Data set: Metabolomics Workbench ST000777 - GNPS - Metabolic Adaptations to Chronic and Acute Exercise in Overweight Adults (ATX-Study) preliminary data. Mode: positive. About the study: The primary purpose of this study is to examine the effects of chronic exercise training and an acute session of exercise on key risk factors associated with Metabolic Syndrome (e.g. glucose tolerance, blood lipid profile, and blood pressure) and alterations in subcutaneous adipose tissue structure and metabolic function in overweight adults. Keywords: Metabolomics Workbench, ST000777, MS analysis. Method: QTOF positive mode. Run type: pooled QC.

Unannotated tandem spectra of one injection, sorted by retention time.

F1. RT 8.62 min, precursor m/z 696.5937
|m/e|INTENSITY|
|:---|:---|
|135.120|1|
|159.119|1|
|161.128|4|
|189.158|1|
|191.179|2|
|211.131|2|
|219.205|2|
|233.222|2|
|245.234|1|
|259.238|3|
|287.239|2|
|293.208|10|
|293.232|1|
|311.209|1|
|311.224|5|
|363.291|2|
|369.354|100|
|381.323|10|
|579.507|4|
|580.539|3|
|581.537|38|
|581.585|2|
|619.624|3|
|679.545|6|
|679.570|13|
|679.598|3|
|696.586|13|

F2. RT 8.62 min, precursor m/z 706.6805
|m/e|INTENSITY|
|:---|:---|
|59.061|4|
|184.079|23|
|261.221|18|
|263.241|15|
|265.253|8|
|289.247|8|
|333.288|12|
|339.282|31|
|383.313|9|
|385.352|37|
|405.318|10|
|407.317|41|
|409.332|46|
|411.349|100|
|413.276|10|
|433.331|54|
|433.346|23|
|461.358|7|
|461.382|14|
|519.450|14|
|521.451|38|
|547.447|19|
|547.468|13|
|547.487|4|
|573.487|85|
|601.522|45|
|671.563|88|
|689.542|17|
|689.576|37|
|706.683|17|

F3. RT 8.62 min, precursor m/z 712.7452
|m/e|INTENSITY|
|:---|:---|
|88.118|6|
|123.116|3|
|147.114|5|
|203.187|15|
|343.252|10|
|369.351|100|
|369.382|8|
|383.362|10|
|694.633|10|
|712.742|24|

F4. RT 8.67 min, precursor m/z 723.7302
|m/e|INTENSITY|
|:---|:---|
|88.113|26|
|135.114|1|
|147.116|2|
|149.131|2|
|161.133|3|
|162.134|1|
|175.147|1|
|189.166|1|
|215.180|1|
|243.212|1|
|259.242|1|
|264.267|2|
|301.217|1|
|302.217|2|
|319.226|2|
|320.227|2|
|337.238|2|
|338.247|2|
|355.184|1|
|369.351|47|
|370.355|62|
|600.604|2|
|607.400|1|
|618.619|19|
|624.619|1|
|636.613|2|
|636.637|5|
|663.447|3|
|663.468|2|
|664.475|1|
|670.539|2|
|670.577|1|
|688.577|10|
|706.508|2|
|706.575|4|
|723.733|100|

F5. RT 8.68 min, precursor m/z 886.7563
|m/e|INTENSITY|
|:---|:---|
|173.133|2|
|247.173|1|
|261.228|4|
|293.218|3|
|385.279|1|
|502.393|2|
|513.404|1|
|548.451|1|
|551.199|2|
|570.467|1|
|571.473|9|
|573.475|4|
|576.504|12|
|595.479|2|
|597.471|3|
|597.490|11|
|599.505|2|
|606.480|7|
|629.475|6|
|630.488|8|
|826.530|1|
|826.615|1|
|833.700|1|
|833.724|1|
|851.716|100|
|868.700|2|
|868.736|4|
|869.640|1|

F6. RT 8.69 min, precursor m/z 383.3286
|m/e|INTENSITY|
|:---|:---|
|121.063|5|
|209.931|8|
|301.135|13|
|324.159|10|
|383.333|100|

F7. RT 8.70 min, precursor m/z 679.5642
|m/e|INTENSITY|
|:---|:---|
|109.100|1|
|135.117|4|
|147.118|3|
|161.132|4|
|257.234|4|
|287.278|6|
|293.213|40|
|311.216|15|
|369.353|100|
|369.377|15|
|385.339|2|
|455.196|2|
|511.237|2|
|511.260|7|
|581.541|18|
|679.564|33|

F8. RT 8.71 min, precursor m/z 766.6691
|m/e|INTENSITY|
|:---|:---|
|88.113|20|
|102.128|1|
|184.072|3|
|580.524|1|
|581.552|5|
|733.620|1|
|766.668|100|

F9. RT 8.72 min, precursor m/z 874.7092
|m/e|INTENSITY|
|:---|:---|
|86.101|3|
|146.981|5|
|184.076|20|
|547.469|7|
|577.433|17|
|577.508|4|
|629.460|9|
|691.597|16|
|786.587|12|
|787.603|36|
|815.593|100|
|816.579|3|
|839.695|8|

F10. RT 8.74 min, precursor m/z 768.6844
|m/e|INTENSITY|
|:---|:---|
|88.112|14|
|89.114|1|
|184.072|4|
|282.280|3|
|308.297|1|
|310.310|1|
|361.277|1|
|363.284|1|
|389.307|2|
|467.375|2|
|495.406|3|
|579.532|2|
|627.539|2|
|768.682|100|

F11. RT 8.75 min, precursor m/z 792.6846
|m/e|INTENSITY|
|:---|:---|
|88.112|13|
|184.074|8|
|310.311|15|
|364.137|1|
|369.358|1|
|385.276|12|
|603.540|3|
|607.570|3|
|609.508|2|
|651.534|1|
|733.505|1|
|733.529|8|
|774.534|3|
|792.677|100|

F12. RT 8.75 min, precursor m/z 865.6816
|m/e|INTENSITY|
|:---|:---|
|184.073|1|
|420.158|1|
|434.147|2|
|480.185|1|
|597.482|1|
|701.538|8|
|721.469|4|
|780.547|13|
|783.578|3|
|805.512|1|
|807.585|1|
|847.714|1|
|848.489|2|
|848.713|1|
|862.950|1|
|865.690|100|

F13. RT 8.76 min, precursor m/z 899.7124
|m/e|INTENSITY|
|:---|:---|
|184.072|16|
|357.208|43|
|603.523|14|
|812.588|82|
|812.622|49|
|812.643|66|
|839.685|100|
|864.717|73|
|882.566|17|
|891.677|86|

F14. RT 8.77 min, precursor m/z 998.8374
|m/e|INTENSITY|
|:---|:---|
|88.113|7|
|429.379|2|
|430.382|2|
|623.494|1|
|672.619|2|
|849.681|1|
|900.669|1|
|913.643|1|
|913.690|1|
|913.745|1|
|913.777|1|
|938.617|4|
|938.676|1|
|963.718|2|
|963.786|1|
|998.833|100|

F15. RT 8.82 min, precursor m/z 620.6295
|m/e|INTENSITY|
|:---|:---|
|133.085|4|
|266.293|20|
|359.194|9|
|491.285|11|
|533.353|6|
|537.274|7|
|555.258|3|
|602.625|6|
|603.427|27|
|620.633|100|

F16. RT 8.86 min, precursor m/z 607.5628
|m/e|INTENSITY|
|:---|:---|
|81.071|1|
|97.107|1|
|217.104|5|
|267.267|4|
|607.570|100|

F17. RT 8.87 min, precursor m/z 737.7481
|m/e|INTENSITY|
|:---|:---|
|88.113|29|
|264.273|4|
|282.276|1|
|432.287|1|
|579.542|1|
|602.618|1|
|614.622|2|
|632.635|20|
|650.644|9|
|672.638|1|
|702.585|1|
|720.597|1|
|735.404|1|
|737.751|100|

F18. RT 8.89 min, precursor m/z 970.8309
|m/e|INTENSITY|
|:---|:---|
|59.063|16|
|88.112|23|
|100.115|13|
|340.981|15|
|429.369|13|
|575.519|34|
|577.507|41|
|593.253|25|
|601.531|23|
|621.284|56|
|653.471|10|
|672.627|47|
|697.485|61|
|816.592|17|
|845.534|75|
|845.570|37|
|853.732|47|
|875.591|100|
|905.645|43|
|905.667|20|
|910.639|24|
|910.696|22|
|917.715|12|
|935.691|43|
|935.730|31|
|935.754|19|
|935.776|52|
|952.784|25|
|953.728|73|
|953.756|27|
|967.652|19|
|967.755|32|

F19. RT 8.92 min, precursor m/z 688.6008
|m/e|INTENSITY|
|:---|:---|
|89.064|2|
|133.086|1|
|353.216|1|
|397.219|3|
|415.237|1|
|459.268|1|
|503.307|1|
|503.317|4|
|688.595|100|

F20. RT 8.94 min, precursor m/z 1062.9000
|m/e|INTENSITY|
|:---|:---|
|184.070|7|
|186.079|3|
|308.295|4|
|309.297|4|
|310.309|8|
|311.313|2|
|413.271|10|
|638.542|4|
|640.568|1|
|640.589|7|
|672.626|100|
|1002.697|5|
|1045.829|11|
|1062.914|25|

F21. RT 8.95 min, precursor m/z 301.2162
|m/e|INTENSITY|
|:---|:---|
|105.070|5|
|132.940|7|
|145.102|4|
|159.120|4|
|180.981|100|
|181.918|6|
|240.997|14|
|241.036|25|
|283.203|5|
|284.184|17|
|301.218|62|

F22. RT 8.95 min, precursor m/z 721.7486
|m/e|INTENSITY|
|:---|:---|
|59.063|10|
|88.112|34|
|147.117|2|
|184.074|4|
|243.209|1|
|287.273|1|
|317.213|3|
|318.215|2|
|335.225|1|
|339.284|1|
|369.350|24|
|370.357|30|
|381.310|2|
|397.273|3|
|423.376|1|
|451.203|1|
|451.223|4|
|579.543|2|
|580.539|21|
|616.641|4|
|634.652|11|
|686.625|7|
|703.600|3|
|704.566|2|
|704.588|2|
|721.756|100|

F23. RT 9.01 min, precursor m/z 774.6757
|m/e|INTENSITY|
|:---|:---|
|88.114|19|
|184.074|100|
|221.099|4|
|222.083|11|
|223.083|29|
|282.049|12|
|297.102|4|
|369.123|14|
|370.124|14|
|371.119|14|
|384.277|14|
|689.570|6|
|756.543|10|

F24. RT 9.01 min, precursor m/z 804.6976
|m/e|INTENSITY|
|:---|:---|
|88.113|3|
|102.129|7|
|184.072|28|
|185.076|1|
|301.125|2|
|413.267|89|
|414.268|100|
|493.415|8|
|493.443|4|
|573.493|9|
|575.505|11|
|575.523|5|
|599.521|2|
|601.520|11|
|621.484|27|
|743.444|4|
|745.432|2|
|745.480|35|
|787.631|5|

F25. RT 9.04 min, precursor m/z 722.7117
|m/e|INTENSITY|
|:---|:---|
|59.063|27|
|147.120|5|
|155.144|5|
|337.236|7|
|339.297|7|
|369.354|70|
|370.355|18|
|371.354|9|
|423.352|13|
|425.361|76|
|435.345|9|
|437.365|15|
|449.360|22|
|451.372|7|
|463.381|23|
|477.391|35|
|491.410|20|
|505.423|20|
|519.442|9|
|521.449|8|
|533.468|15|
|535.471|15|
|547.475|17|
|561.489|14|
|561.506|7|
|575.511|26|
|581.548|6|
|589.521|19|
|607.566|23|
|671.573|12|
|687.575|8|
|687.622|14|
|704.682|12|
|705.502|14|
|705.585|13|
|722.706|100|

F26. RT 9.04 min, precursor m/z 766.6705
|m/e|INTENSITY|
|:---|:---|
|88.113|12|
|100.113|3|
|184.075|2|
|681.631|1|
|707.483|1|
|707.525|1|
|764.238|1|
|766.676|100|

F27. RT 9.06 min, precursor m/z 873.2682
|m/e|INTENSITY|
|:---|:---|
|59.061|2|
|184.071|11|
|184.081|5|
|577.511|19|
|786.614|7|
|855.709|100|
|873.268|58|

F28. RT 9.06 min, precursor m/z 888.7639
|m/e|INTENSITY|
|:---|:---|
|259.207|2|
|261.223|3|
|549.496|1|
|550.505|1|
|571.468|3|
|573.482|5|
|575.503|12|
|577.513|4|
|591.488|3|
|597.487|15|
|599.498|1|
|601.509|3|
|615.495|1|
|617.519|1|
|729.622|2|
|787.607|1|
|835.706|5|
|853.729|100|
|871.726|2|
|888.761|57|

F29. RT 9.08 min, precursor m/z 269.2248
|m/e|INTENSITY|
|:---|:---|
|91.051|10|
|91.057|3|
|95.089|3|
|105.067|14|
|119.087|4|
|123.116|4|
|131.088|11|
|157.103|4|
|171.112|13|
|175.149|9|
|187.146|27|
|189.168|18|
|213.167|29|
|227.157|15|
|269.228|100|

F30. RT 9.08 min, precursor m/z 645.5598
|m/e|INTENSITY|
|:---|:---|
|87.044|1|
|135.115|2|
|147.119|1|
|149.139|2|
|161.131|4|
|175.150|2|
|189.168|2|
|201.162|3|
|229.191|5|
|243.214|9|
|247.240|3|
|257.223|2|
|277.216|15|
|281.193|3|
|329.246|2|
|367.324|2|
|367.341|17|
|369.354|100|
|460.274|3|
|481.255|4|
|645.567|58|

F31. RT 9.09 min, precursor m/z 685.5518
|m/e|INTENSITY|
|:---|:---|
|57.074|2|
|81.072|1|
|183.170|2|
|295.152|2|
|317.208|12|
|369.347|5|
|383.319|3|
|411.345|23|
|412.355|24|
|439.380|37|
|440.384|51|
|467.410|57|
|468.413|59|
|495.441|10|
|496.442|21|
|496.467|1|
|523.478|7|
|524.477|15|
|552.503|2|
|685.554|100|

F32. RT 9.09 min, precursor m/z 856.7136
|m/e|INTENSITY|
|:---|:---|
|88.113|1|
|184.071|13|
|521.281|1|
|597.489|2|
|600.511|1|
|673.518|1|
|761.477|1|
|761.517|7|
|773.539|7|
|782.583|1|
|791.541|5|
|791.565|1|
|796.532|2|
|821.590|2|
|821.639|1|
|839.680|1|
|856.714|100|

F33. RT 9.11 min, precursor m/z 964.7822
|m/e|INTENSITY|
|:---|:---|
|264.275|1|
|285.229|1|
|293.221|4|
|311.244|3|
|339.286|1|
|502.514|1|
|520.347|1|
|599.506|3|
|601.517|15|
|602.523|1|
|603.525|8|
|624.491|1|
|625.505|1|
|627.509|1|
|627.534|5|
|647.493|4|
|647.518|1|
|649.530|8|
|673.510|2|
|778.597|1|
|860.579|4|
|863.726|1|
|879.686|2|
|879.719|8|
|904.569|2|
|904.681|4|
|905.684|1|
|906.742|4|
|929.733|15|
|929.765|40|
|929.809|4|
|929.919|2|
|943.750|1|
|946.794|1|
|964.786|100|

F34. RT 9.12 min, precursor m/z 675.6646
|m/e|INTENSITY|
|:---|:---|
|360.353|20|
|640.630|100|
|658.642|2|
|675.665|12|

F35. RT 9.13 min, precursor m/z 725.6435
|m/e|INTENSITY|
|:---|:---|
|59.064|9|
|335.123|10|
|357.201|5|
|370.357|8|
|413.267|4|
|542.480|2|
|542.503|5|
|666.471|8|
|666.494|17|
|725.636|100|

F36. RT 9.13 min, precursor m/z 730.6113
|m/e|INTENSITY|
|:---|:---|
|133.103|2|
|135.114|2|
|147.119|1|
|149.133|1|
|161.134|5|
|175.151|1|
|184.073|4|
|189.162|2|
|215.177|3|
|217.194|2|
|233.225|2|
|257.228|3|
|259.240|2|
|287.273|2|
|325.219|2|
|327.214|3|
|327.238|6|
|367.333|3|
|369.353|100|
|695.583|23|
|730.608|29|

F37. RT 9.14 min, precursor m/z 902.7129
|m/e|INTENSITY|
|:---|:---|
|59.065|1|
|184.068|2|
|339.281|2|
|549.507|1|
|551.507|2|
|575.502|2|
|577.525|5|
|586.280|1|
|603.465|1|
|611.471|1|
|629.474|2|
|631.473|2|
|680.620|2|
|719.650|1|
|773.627|1|
|773.653|2|
|815.606|3|
|815.672|1|
|815.703|3|
|843.610|1|
|843.631|10|
|849.742|2|
|866.726|2|
|867.741|11|
|885.718|4|
|902.716|100|

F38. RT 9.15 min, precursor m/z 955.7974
|m/e|INTENSITY|
|:---|:---|
|59.063|2|
|577.517|2|
|578.506|3|
|578.531|3|
|604.535|3|
|653.474|1|
|656.506|6|
|657.502|2|
|658.508|1|
|681.518|5|
|682.493|4|
|711.576|2|
|712.568|1|
|811.612|2|
|859.550|1|
|870.725|2|
|902.751|1|
|920.704|1|
|920.738|2|
|938.751|1|
|955.792|100|

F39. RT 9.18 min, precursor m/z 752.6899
|m/e|INTENSITY|
|:---|:---|
|59.065|12|
|88.113|67|
|89.119|3|
|361.236|19|
|362.241|10|
|392.280|10|
|392.301|4|
|752.699|100|

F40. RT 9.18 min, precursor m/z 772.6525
|m/e|INTENSITY|
|:---|:---|
|88.115|6|
|125.000|1|
|184.072|22|
|185.077|1|
|352.204|3|
|352.222|7|
|353.215|3|
|431.287|8|
|432.285|8|
|432.303|6|
|473.360|3|
|499.363|6|
|499.385|10|
|501.417|3|
|516.485|5|
|527.425|4|
|549.482|12|
|549.511|1|
|640.646|3|
|641.640|12|
|687.568|4|
|687.609|4|
|707.470|4|
|712.560|18|
|712.593|5|
|737.617|3|
|772.643|100|
